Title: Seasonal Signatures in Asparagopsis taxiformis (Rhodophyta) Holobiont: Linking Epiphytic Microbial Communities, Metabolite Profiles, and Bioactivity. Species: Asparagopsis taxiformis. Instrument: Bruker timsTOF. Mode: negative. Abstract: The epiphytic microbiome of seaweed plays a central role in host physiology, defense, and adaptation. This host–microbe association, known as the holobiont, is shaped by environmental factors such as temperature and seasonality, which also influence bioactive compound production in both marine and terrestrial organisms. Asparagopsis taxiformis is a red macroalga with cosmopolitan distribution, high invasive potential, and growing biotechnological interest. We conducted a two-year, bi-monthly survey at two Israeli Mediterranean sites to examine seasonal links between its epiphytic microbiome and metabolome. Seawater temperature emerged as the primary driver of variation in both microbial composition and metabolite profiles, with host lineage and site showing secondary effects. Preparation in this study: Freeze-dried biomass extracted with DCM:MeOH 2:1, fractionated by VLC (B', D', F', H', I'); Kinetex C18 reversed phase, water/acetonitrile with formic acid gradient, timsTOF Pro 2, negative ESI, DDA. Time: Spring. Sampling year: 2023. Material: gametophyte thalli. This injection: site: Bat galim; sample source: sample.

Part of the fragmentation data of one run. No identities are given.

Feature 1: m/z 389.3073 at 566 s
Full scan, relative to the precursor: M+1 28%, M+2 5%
mass/charge        Int.
-----------------------
   329.2852        1000

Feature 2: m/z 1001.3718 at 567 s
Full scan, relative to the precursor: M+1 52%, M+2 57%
mass/charge        Int.
-----------------------
   126.9038          80
   999.4318          92
  1001.3750        1000

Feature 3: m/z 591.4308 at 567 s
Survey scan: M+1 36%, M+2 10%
mass/charge        Int.
-----------------------
   116.9276          73
   161.1031          90
   241.2184          82
   257.2122        1000
   258.2173          85
   333.2093          93
   349.2052         131
   591.4302         465

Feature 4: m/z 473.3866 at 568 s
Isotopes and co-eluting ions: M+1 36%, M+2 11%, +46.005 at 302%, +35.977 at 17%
mass/charge        Int.
-----------------------
   473.3850        1000

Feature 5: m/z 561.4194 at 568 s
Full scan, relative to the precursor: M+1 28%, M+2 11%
mass/charge        Int.
-----------------------
   126.9070         269
   227.2004         589
   229.1799         247
   319.1950        1000
   333.2080         680
   561.4193         680

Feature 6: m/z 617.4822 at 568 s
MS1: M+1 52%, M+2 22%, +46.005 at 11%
mass/charge        Int.
-----------------------
   363.1862         526
   364.1786         309
   531.3770         967
   601.4572        1000
   603.4456         276

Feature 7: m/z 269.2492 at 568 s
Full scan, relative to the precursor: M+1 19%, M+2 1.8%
mass/charge        Int.
-----------------------
   269.2269          45
   269.2495        1000

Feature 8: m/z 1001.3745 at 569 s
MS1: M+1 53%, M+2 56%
mass/charge        Int.
-----------------------
   126.9064          70
   440.7175          54
   591.4365          48
   873.4623          65
  1001.3733        1000

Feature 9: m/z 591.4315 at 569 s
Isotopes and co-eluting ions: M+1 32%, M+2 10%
mass/charge        Int.
-----------------------
   241.2171         183
   257.2132         729
   258.2126          83
   347.2183          49
   349.2054         448
   350.2114          56
   544.5970          56
   591.4304        1000

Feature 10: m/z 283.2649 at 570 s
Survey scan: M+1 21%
mass/charge        Int.
-----------------------
   219.0885         127
   283.2643        1000

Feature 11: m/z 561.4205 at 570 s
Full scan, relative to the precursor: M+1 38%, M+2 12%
mass/charge        Int.
-----------------------
   126.9051         772
   225.1845         717
   227.2037         500
   239.2031         685
   241.2191         598
   319.1958         554
   320.1950         522
   333.2122         935
   559.4124         435
   561.4193        1000

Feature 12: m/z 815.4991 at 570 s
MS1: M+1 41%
mass/charge        Int.
-----------------------
   126.9046         520
   815.5022        1000

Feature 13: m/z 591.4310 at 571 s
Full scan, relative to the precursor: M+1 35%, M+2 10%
mass/charge        Int.
-----------------------
   161.1017          48
   239.2024          52
   241.2178         330
   242.2185          88
   257.2129         374
   349.2059         457
   350.2080          65
   591.4324        1000

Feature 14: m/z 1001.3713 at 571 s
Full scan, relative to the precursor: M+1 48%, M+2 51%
mass/charge        Int.
-----------------------
   126.9057         146
   591.4400          57
   999.3430          59
  1001.3710        1000

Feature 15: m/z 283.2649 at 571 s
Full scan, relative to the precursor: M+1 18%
mass/charge        Int.
-----------------------
   282.2488         274
   283.2665        1000

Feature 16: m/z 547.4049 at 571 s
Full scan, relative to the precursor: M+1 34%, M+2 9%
mass/charge        Int.
-----------------------
   172.8438         161
   213.1865         943
   214.1884         356
   227.2012         678
   228.2029         225
   319.1966         131
   333.2124         285
   547.4034        1000

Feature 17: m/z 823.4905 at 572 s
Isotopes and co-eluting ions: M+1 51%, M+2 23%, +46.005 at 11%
mass/charge        Int.
-----------------------
   126.9051         297
   823.4915        1000

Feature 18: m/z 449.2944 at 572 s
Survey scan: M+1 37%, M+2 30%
mass/charge        Int.
-----------------------
   363.1862        1000
   364.1868         295
   365.1798         200
   433.2684         432

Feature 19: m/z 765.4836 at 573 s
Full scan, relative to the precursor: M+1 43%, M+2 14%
mass/charge        Int.
-----------------------
   765.4833        1000

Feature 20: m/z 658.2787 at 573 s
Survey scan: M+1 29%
mass/charge        Int.
-----------------------
   611.3358        1000

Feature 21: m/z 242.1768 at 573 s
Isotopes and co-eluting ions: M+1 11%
mass/charge        Int.
-----------------------
   181.1611         656
   225.1488        1000
   226.1498         186
   242.1741         555

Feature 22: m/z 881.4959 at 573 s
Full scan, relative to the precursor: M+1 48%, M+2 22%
mass/charge        Int.
-----------------------
   126.9057         261
   765.4777         385
   881.4897        1000

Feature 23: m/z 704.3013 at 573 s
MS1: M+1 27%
mass/charge        Int.
-----------------------
   642.5709        1000
   643.5821         758

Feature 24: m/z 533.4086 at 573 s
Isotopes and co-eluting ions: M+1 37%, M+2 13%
mass/charge        Int.
-----------------------
   126.9037         106
   473.3854        1000
   474.3896         477
   475.3893         147

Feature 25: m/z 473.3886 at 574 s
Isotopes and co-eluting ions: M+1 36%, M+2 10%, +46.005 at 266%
mass/charge        Int.
-----------------------
   457.3551         980
   473.3861        1000

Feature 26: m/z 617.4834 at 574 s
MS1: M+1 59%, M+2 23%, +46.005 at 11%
mass/charge        Int.
-----------------------
   363.1858         938
   531.3742        1000
   532.3724         568
   534.3732         235
   601.4523         679
   602.4518         506
   603.4443         253
   617.4852         784

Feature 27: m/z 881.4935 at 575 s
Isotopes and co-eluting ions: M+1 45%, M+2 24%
mass/charge        Int.
-----------------------
   126.9064         387
   881.4896        1000

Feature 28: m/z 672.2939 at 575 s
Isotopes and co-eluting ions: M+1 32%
mass/charge        Int.
-----------------------
   282.2790         380
   284.2587        1000
   448.2221         234
   469.2581         247
   534.3592         329

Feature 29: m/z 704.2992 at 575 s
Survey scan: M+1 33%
mass/charge        Int.
-----------------------
   126.9058         724
   641.5731         506
   642.5743        1000
   643.5739         919

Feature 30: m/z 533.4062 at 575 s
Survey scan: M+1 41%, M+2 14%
mass/charge        Int.
-----------------------
   126.9060         148
   473.3864        1000
   474.3866         444
   475.3858         160

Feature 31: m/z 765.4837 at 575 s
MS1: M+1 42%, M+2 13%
mass/charge        Int.
-----------------------
   225.0099           5
   765.4835        1000

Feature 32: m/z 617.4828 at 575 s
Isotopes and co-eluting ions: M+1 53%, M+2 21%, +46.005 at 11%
mass/charge        Int.
-----------------------
   363.1845         449
   364.1876         227
   531.3714        1000
   532.3699         508
   601.4471         589
   617.4868         368

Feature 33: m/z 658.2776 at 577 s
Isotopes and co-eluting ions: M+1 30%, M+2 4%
mass/charge        Int.
-----------------------
   284.2602        1000

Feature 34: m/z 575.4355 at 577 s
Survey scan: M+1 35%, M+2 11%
mass/charge        Int.
-----------------------
   227.1981          64
   239.2042         105
   240.2076          72
   241.2120         226
   321.1648          78
   321.1720          84
   333.2128         743
   334.2130         123
   510.2592          94
   575.4354        1000

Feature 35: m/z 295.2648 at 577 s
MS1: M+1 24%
mass/charge        Int.
-----------------------
   249.6303          94
   295.2651        1000

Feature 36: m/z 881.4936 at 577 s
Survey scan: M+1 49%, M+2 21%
mass/charge        Int.
-----------------------
   126.9055         401
   225.0105         134
   765.4797         246
   767.4818         193
   879.4782         154
   881.4953        1000

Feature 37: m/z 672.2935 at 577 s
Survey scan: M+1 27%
mass/charge        Int.
-----------------------
   126.9050         411
   264.9878         243
   284.2603        1000
   349.0685         188

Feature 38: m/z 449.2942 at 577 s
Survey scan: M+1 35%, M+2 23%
mass/charge        Int.
-----------------------
   363.1847        1000
   433.2444         336
   433.2626         602
   435.2635         136

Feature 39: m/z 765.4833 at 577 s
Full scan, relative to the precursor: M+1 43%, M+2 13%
mass/charge        Int.
-----------------------
   765.4828        1000

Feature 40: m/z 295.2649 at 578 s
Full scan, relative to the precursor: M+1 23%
mass/charge        Int.
-----------------------
   295.2650        1000

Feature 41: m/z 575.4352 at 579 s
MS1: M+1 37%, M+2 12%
mass/charge        Int.
-----------------------
   227.1978          94
   239.2019         807
   240.2018         188
   240.2120         155
   241.2191         612
   333.2099         985
   334.2139         231
   347.2280         114
   573.4258         264
   575.4390        1000

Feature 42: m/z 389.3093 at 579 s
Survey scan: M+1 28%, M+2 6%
mass/charge        Int.
-----------------------
   329.2911        1000

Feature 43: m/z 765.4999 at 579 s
mass/charge        Int.
-----------------------
   126.9059         409
   225.0062         510
   255.2309        1000
   301.2209         352

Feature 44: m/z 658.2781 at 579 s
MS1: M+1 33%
mass/charge        Int.
-----------------------
   284.2641        1000

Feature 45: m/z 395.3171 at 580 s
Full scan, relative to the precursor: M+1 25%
mass/charge        Int.
-----------------------
   395.1753        1000

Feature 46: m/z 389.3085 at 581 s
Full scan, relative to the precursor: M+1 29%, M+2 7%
mass/charge        Int.
-----------------------
   329.2905        1000

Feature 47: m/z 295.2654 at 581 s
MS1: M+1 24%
mass/charge        Int.
-----------------------
   295.2636        1000

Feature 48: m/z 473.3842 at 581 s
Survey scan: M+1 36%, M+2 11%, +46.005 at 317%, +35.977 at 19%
mass/charge        Int.
-----------------------
   473.3854        1000

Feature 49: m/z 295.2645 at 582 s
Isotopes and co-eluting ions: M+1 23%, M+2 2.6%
mass/charge        Int.
-----------------------
   295.2650        1000

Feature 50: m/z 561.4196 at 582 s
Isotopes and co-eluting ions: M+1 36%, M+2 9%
mass/charge        Int.
-----------------------
   213.1869          88
   227.2016        1000
   228.2076         102
   241.2196         590
   333.2143          94
   334.2107          69
   387.2422          95
   561.4213         848

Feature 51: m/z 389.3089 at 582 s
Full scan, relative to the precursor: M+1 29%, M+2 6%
mass/charge        Int.
-----------------------
   295.2625         500
   329.2898        1000

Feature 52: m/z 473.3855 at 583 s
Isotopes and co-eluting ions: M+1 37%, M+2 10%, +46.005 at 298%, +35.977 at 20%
mass/charge        Int.
-----------------------
   457.3563         130
   473.3870        1000

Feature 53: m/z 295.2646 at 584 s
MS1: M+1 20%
mass/charge        Int.
-----------------------
   295.2424          34
   295.2654        1000

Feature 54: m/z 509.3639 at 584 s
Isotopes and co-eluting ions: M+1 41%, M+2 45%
mass/charge        Int.
-----------------------
   362.2427        1000

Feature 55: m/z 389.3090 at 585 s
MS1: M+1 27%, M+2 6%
mass/charge        Int.
-----------------------
   329.2880        1000

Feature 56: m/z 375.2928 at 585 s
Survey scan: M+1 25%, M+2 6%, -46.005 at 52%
mass/charge        Int.
-----------------------
   126.9069        1000

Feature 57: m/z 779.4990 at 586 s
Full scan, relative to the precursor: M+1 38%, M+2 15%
mass/charge        Int.
-----------------------
   126.9051          37
   779.4987        1000

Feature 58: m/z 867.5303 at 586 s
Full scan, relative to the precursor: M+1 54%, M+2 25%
mass/charge        Int.
-----------------------
   126.9050        1000
   867.5312         969

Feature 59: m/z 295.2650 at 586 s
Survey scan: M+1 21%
mass/charge        Int.
-----------------------
   295.2655        1000

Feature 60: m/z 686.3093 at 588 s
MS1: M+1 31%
mass/charge        Int.
-----------------------
   312.2931         415
   641.5706        1000
   642.5634         243
   642.5883         388

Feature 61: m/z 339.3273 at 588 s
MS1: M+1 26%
mass/charge        Int.
-----------------------
   339.3267        1000

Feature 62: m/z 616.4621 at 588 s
mass/charge        Int.
-----------------------
   126.9074         150
   283.2610         356
   363.1842         696
   531.3741         443
   532.3763         209
   601.4517         644
   616.4604        1000

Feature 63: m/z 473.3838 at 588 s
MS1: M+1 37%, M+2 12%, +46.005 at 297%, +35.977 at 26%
mass/charge        Int.
-----------------------
   219.0893         176
   457.3533         116
   473.3842        1000

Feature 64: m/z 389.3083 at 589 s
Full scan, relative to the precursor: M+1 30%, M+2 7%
mass/charge        Int.
-----------------------
   329.2881        1000

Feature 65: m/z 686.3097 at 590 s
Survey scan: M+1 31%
mass/charge        Int.
-----------------------
   281.2468         157
   312.2919         446
   313.2901         132
   496.2778         167
   641.5746        1000

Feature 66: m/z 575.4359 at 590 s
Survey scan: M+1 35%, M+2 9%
mass/charge        Int.
-----------------------
   241.2173        1000
   242.2209         122
   243.2248          34
   333.2128         252
   334.2096          38
   510.2632          34
   575.4376         895

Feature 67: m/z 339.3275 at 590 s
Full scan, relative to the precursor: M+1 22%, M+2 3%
mass/charge        Int.
-----------------------
   339.1958          61
   339.3284        1000

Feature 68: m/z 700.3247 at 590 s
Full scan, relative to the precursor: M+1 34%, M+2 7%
mass/charge        Int.
-----------------------
   305.0041         121
   312.2916        1000
   313.2947         270
   369.2983         253
   476.2777         217
   496.2834         240
   516.2889         110
   517.2929         112
   641.5667         454
   642.5779         155

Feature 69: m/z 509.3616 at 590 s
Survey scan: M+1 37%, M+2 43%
mass/charge        Int.
-----------------------
   509.2645        1000

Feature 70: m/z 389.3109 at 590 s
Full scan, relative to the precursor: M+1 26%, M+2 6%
mass/charge        Int.
-----------------------
   329.2857        1000

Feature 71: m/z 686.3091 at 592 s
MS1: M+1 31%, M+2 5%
mass/charge        Int.
-----------------------
   128.9059         342
   312.2920         906
   313.2987         505
   391.0283         193
   476.2737         302
   641.5737        1000
   642.5764         262

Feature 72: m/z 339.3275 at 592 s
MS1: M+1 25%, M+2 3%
mass/charge        Int.
-----------------------
   339.3266        1000

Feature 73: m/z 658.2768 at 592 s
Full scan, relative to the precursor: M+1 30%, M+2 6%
mass/charge        Int.
-----------------------
   126.9061        1000
   312.2648         623
   312.2905         656
   611.3301         639

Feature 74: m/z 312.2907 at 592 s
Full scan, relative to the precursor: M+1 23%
mass/charge        Int.
-----------------------
   312.2899        1000

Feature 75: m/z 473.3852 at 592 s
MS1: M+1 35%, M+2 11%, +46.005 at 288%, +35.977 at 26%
mass/charge        Int.
-----------------------
   387.2771         255
   473.3831        1000

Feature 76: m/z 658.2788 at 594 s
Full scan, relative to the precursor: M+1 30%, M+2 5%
mass/charge        Int.
-----------------------
   126.9052         857
   284.2589        1000
   305.0017         524
   312.2914         833
   468.2486         464

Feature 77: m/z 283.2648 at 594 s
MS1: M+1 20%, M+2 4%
mass/charge        Int.
-----------------------
   283.2651        1000

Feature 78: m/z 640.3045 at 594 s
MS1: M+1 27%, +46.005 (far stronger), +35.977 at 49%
mass/charge        Int.
-----------------------
   161.1003        1000
   283.2644         633
   312.2810         468
   312.2951         570

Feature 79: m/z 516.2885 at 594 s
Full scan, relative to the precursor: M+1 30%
mass/charge        Int.
-----------------------
   323.7085        1000

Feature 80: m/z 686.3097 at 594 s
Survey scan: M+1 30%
mass/charge        Int.
-----------------------
   216.9896         127
   312.2929        1000
   313.2953         202
   343.0171         122
   476.2747         122
   496.2820         294
   516.2841         258
   517.2719         177
   641.5760         307
   642.5811         163

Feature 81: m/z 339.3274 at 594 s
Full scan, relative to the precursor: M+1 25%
mass/charge        Int.
-----------------------
   339.3277        1000

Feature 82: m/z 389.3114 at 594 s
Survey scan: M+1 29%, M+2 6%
mass/charge        Int.
-----------------------
   329.2870        1000

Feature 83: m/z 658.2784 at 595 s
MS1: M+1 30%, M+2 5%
mass/charge        Int.
-----------------------
   164.0343         379
   284.2569         699
   312.2913        1000
   449.2498         505
   595.3116         417

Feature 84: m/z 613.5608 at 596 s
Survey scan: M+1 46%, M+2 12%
mass/charge        Int.
-----------------------
   283.2645        1000
   284.2684         195
   534.3550          28

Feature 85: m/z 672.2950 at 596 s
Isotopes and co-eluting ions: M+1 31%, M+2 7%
mass/charge        Int.
-----------------------
   282.2818         212
   284.2594        1000
   285.2623         252
   339.3218         148
   340.3326         560
   448.2469         212
   468.2568         192
   488.2562         208
   534.3668         172

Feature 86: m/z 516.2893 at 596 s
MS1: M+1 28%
mass/charge        Int.
-----------------------
   126.9065        1000
   473.3783         644

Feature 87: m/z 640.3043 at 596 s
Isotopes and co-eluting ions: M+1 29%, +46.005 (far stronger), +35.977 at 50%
mass/charge        Int.
-----------------------
   161.1013         612
   283.2630        1000

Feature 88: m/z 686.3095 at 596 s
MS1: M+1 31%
mass/charge        Int.
-----------------------
   312.2907        1000
   313.2936         257
   476.2771         225
   496.2868         127
   516.2916         108
   517.2922          53
   641.5787         286
   642.5743          68

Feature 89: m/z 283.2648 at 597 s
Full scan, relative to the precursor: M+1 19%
mass/charge        Int.
-----------------------
   265.2561           8
   283.2639        1000

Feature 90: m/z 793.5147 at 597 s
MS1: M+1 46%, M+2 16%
mass/charge        Int.
-----------------------
   793.3893           6
   793.5148        1000
   793.5949           8
   793.9260           5

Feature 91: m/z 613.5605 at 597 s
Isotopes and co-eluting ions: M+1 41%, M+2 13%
mass/charge        Int.
-----------------------
   283.2648        1000
   284.2682         150
   534.3577          23

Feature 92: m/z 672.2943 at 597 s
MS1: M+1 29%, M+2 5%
mass/charge        Int.
-----------------------
   282.2822         373
   284.2601        1000
   285.2638         271
   339.3293         232
   428.2463         167
   448.2479         451
   468.2533         292

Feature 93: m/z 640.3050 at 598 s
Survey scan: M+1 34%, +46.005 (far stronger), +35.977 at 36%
mass/charge        Int.
-----------------------
   161.1007        1000
   254.7502         199

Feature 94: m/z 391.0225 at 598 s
mass/charge        Int.
-----------------------
   202.9886        1000
   329.2857         977

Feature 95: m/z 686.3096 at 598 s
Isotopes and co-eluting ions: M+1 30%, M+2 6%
mass/charge        Int.
-----------------------
   126.9058         136
   312.2915        1000
   313.2956         229
   476.2803         277
   495.6823          82
   496.2824         229
   516.2888         264
   517.2964         103
   641.5758         356
   642.5793         141

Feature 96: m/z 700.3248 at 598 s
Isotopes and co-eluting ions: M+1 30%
mass/charge        Int.
-----------------------
   305.0027          34
   312.2932        1000
   313.2955         205
   456.2708          82
   476.2754         150
   496.2824         167
   516.2897         170
   540.2811          56
   641.5726         141
   642.5771          48

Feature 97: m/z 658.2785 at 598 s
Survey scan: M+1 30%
mass/charge        Int.
-----------------------
   284.2601         524
   312.2944         585
   313.2966        1000
   488.2594         537
   593.3116         500

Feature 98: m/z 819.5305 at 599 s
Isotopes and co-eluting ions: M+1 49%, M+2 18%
mass/charge        Int.
-----------------------
   283.2641          89
   819.5276        1000

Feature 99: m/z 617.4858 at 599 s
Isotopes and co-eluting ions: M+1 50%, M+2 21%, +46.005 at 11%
mass/charge        Int.
-----------------------
   283.2640         601
   284.2682         511
   285.2731         431
   363.1844        1000
   364.1881         335
   531.3740         974
   532.3757         553
   601.4465         825
   602.4594         489
   617.4831         590

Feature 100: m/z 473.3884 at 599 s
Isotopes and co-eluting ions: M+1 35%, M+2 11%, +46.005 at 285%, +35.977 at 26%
mass/charge        Int.
-----------------------
   145.0901         135
   473.3866        1000

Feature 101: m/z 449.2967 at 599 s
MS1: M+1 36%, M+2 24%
mass/charge        Int.
-----------------------
   121.0318         266
   363.1828        1000
   364.1919         439
   433.2457         410
   433.2665         734
   434.2633         547

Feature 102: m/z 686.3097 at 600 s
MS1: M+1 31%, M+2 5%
mass/charge        Int.
-----------------------
   305.0084         101
   312.2930        1000
   313.2978         343
   456.2764         259
   476.2755         364
   496.2845         153
   497.2872         101
   516.2906         295
   641.5713         423
   642.5720         119

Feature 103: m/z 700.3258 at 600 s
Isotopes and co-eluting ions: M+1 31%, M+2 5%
mass/charge        Int.
-----------------------
   126.9056          52
   216.9873          40
   312.2915        1000
   313.2935         229
   456.2695         117
   476.2761         142
   496.2816         160
   516.2899         163
   641.5727         125
   642.5787          84

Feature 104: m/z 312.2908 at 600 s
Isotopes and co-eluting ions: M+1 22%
mass/charge        Int.
-----------------------
   311.1687        1000

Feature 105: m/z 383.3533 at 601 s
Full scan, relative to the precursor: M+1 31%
mass/charge        Int.
-----------------------
   355.3226         121
   383.3538        1000

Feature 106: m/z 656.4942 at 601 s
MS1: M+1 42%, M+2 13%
mass/charge        Int.
-----------------------
   126.9047         371
   312.2961         455
   374.2375         326
   656.4916        1000

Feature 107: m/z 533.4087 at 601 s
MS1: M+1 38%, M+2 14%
mass/charge        Int.
-----------------------
   126.9054         110
   219.0888          42
   387.2766          41
   473.3861        1000
   473.4220          39
   474.3516          36
   474.3869         475
   475.3877          83

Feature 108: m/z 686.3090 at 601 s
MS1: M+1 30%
mass/charge        Int.
-----------------------
   117.9804         110
   312.2919        1000
   313.2936         204
   391.0187         167
   476.2760         191
   496.2829         112
   516.2931         196
   516.5017         144
   641.5735         632
   642.5780         149

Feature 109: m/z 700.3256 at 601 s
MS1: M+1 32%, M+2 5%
mass/charge        Int.
-----------------------
   305.0003          38
   312.2921        1000
   313.2950         165
   436.2560          69
   456.2716         100
   457.2745          49
   476.2765         124
   496.2849          76
   516.2888         114
   641.5737         117

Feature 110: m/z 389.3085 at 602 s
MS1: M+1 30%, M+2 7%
mass/charge        Int.
-----------------------
   329.2874         925
   329.2939        1000

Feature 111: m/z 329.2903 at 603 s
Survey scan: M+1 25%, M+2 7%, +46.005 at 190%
mass/charge        Int.
-----------------------
   283.2652         271
   284.2717         101
   311.2798         155
   313.2581         157
   329.2888        1000

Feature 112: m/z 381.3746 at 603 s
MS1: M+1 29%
mass/charge        Int.
-----------------------
   126.9059         220
   381.3750        1000

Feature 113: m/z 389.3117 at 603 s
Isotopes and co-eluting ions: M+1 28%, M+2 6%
mass/charge        Int.
-----------------------
   329.2886        1000

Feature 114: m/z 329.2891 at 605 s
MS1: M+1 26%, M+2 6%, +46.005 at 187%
mass/charge        Int.
-----------------------
   283.2515          60
   283.2652         222
   311.2778         109
   313.2594          83
   329.2882        1000

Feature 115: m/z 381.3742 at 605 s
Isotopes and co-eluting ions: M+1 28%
mass/charge        Int.
-----------------------
   126.9065         165
   381.3734        1000

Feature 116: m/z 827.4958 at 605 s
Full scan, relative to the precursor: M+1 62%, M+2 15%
mass/charge        Int.
-----------------------
   126.9060          43
   235.0804          65
   247.1700         747
   248.1724          82
   253.0914         117
   255.2343          46
   301.2180        1000
   302.2233         181
   483.2622          71
   537.3084         100

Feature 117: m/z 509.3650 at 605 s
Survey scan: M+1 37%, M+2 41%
mass/charge        Int.
-----------------------
   434.2655        1000

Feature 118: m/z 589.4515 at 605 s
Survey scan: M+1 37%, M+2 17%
mass/charge        Int.
-----------------------
   112.9867         317
   241.2189         708
   255.2371         304
   256.2376         243
   283.2650         173
   533.3498         218
   534.3528         329
   589.4520        1000
